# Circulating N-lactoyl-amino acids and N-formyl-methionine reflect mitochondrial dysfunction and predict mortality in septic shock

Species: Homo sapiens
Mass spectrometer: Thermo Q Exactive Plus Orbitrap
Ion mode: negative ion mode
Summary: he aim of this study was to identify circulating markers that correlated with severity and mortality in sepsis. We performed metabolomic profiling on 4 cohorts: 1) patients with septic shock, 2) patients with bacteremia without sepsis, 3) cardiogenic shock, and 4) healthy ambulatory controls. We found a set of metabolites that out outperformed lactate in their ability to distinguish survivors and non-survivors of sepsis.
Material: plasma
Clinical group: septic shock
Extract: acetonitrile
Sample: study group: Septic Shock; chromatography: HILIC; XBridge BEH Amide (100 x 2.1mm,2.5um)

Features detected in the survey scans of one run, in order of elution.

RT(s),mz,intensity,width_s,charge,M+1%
553,461.965,9.3e4,61,-,-
561,89.025,1.3e6,66,-,-
562,135.030,7.0e5,15,-,-
564,116.929,7.1e5,39,-,-
565,91.030,2.1e5,6,-,-
565,200.986,1.5e5,144,-,-
577,135.030,6.5e5,9,-,-
577,91.030,2.1e5,12,-,-
579,167.021,1.5e5,6,-,-
582,91.030,2.1e5,8,-,-
589,135.030,6.4e5,17,-,-
592,155.002,1.4e6,55,-,-
608,282.958,2.3e5,244,-,-
609,116.929,8.7e5,48,-,-
613,260.976,2.8e5,260,-,-
614,135.030,5.9e5,18,-,-
617,155.002,1.3e6,5,-,-
618,78.959,5.8e5,12,-,-
626,155.002,1.3e6,88,-,-
626,135.030,5.6e5,8,-,-
630,91.030,1.9e5,12,-,-
634,135.030,5.3e5,13,-,-
635,263.013,9.3e4,249,-,-
640,91.030,1.9e5,25,-,-
644,89.025,1.2e6,33,-,-
647,364.961,9.0e4,237,-,-
662,89.025,1.2e6,12,-,-
662,305.023,8.0e4,311,-,-
663,178.973,6.8e5,289,-,-
665,91.030,1.6e5,16,-,-
667,191.011,8.0e4,51,-,-
675,135.030,4.4e5,72,-,-
679,78.959,6.0e5,69,-,-
688,246.950,8.4e4,245,-,-
693,89.025,1.3e6,21,-,-
695,103.040,9.0e5,301,-,-
695,91.030,1.6e5,25,-,-
696,174.947,6.9e5,270,-,-
696,111.009,5.8e5,162,-,-
710,89.025,1.3e6,12,-,-
712,91.030,1.4e5,10,-,-
721,155.002,1.3e6,20,-,-
727,89.025,1.3e6,35,-,-
727,92.035,7.8e5,343,-,-
727,91.030,1.5e5,10,-,-
734,252.924,2.6e5,266,-,-
739,116.929,1.2e6,164,-,-
745,91.030,1.2e5,14,-,-
751,78.959,4.3e5,33,-,-
751,135.030,3.1e5,37,-,-
751,91.030,1.3e5,9,-,-
753,89.025,1.3e6,9,-,-
757,234.914,1.5e5,130,-,-
757,165.019,1.5e5,78,1,10
769,91.030,1.2e5,5,-,-
770,89.025,1.2e6,13,-,-
774,91.030,1.1e5,5,-,-
779,91.030,1.2e5,11,-,-
787,155.002,1.4e6,61,-,-
787,89.025,1.3e6,24,-,-
787,173.957,4.5e5,220,-,-
793,135.030,2.6e5,26,-,-
797,91.030,1.1e5,5,-,-
799,96.970,9.9e5,52,-,-
811,174.947,5.0e5,58,-,-
816,89.025,1.2e6,13,-,-
816,135.030,2.5e5,20,-,-
818,273.891,1.0e5,85,-,-
827,89.025,1.2e6,17,-,-
827,91.030,1.2e5,13,-,-
833,119.035,6.1e5,50,-,-
833,135.030,2.3e5,75,-,-
833,234.976,1.6e5,149,-,-
836,116.929,9.7e5,51,-,-
837,155.002,1.7e6,50,-,-
837,173.957,6.8e5,50,-,-
839,89.025,1.2e6,24,-,-
839,91.030,1.2e5,10,-,-
846,293.176,4.1e5,10,1,18
848,173.957,6.9e5,16,-,-
849,91.030,2.7e5,10,-,-
852,265.148,1.6e5,4,-,-
853,325.184,2.1e5,5,1,20
853,311.169,1.9e5,5,-,-
853,227.202,1.3e5,5,-,-
854,255.233,1.5e6,5,1,17
854,116.929,1.3e6,17,-,-
854,339.200,9.5e4,6,-,-
854,281.249,8.6e4,6,-,-
855,283.264,1.2e6,6,1,21
855,91.030,4.7e5,69,-,-
855,118.041,1.7e5,18,-,-
855,352.213,1.4e5,6,-,-
855,130.041,1.2e5,12,-,-
855,120.057,1.0e5,17,-,-
857,220.971,1.4e5,100,-,-
858,142.041,8.8e4,10,-,-
861,167.983,1.3e5,70,-,-
861,168.981,9.0e4,60,-,-
863,244.961,1.6e5,87,-,-
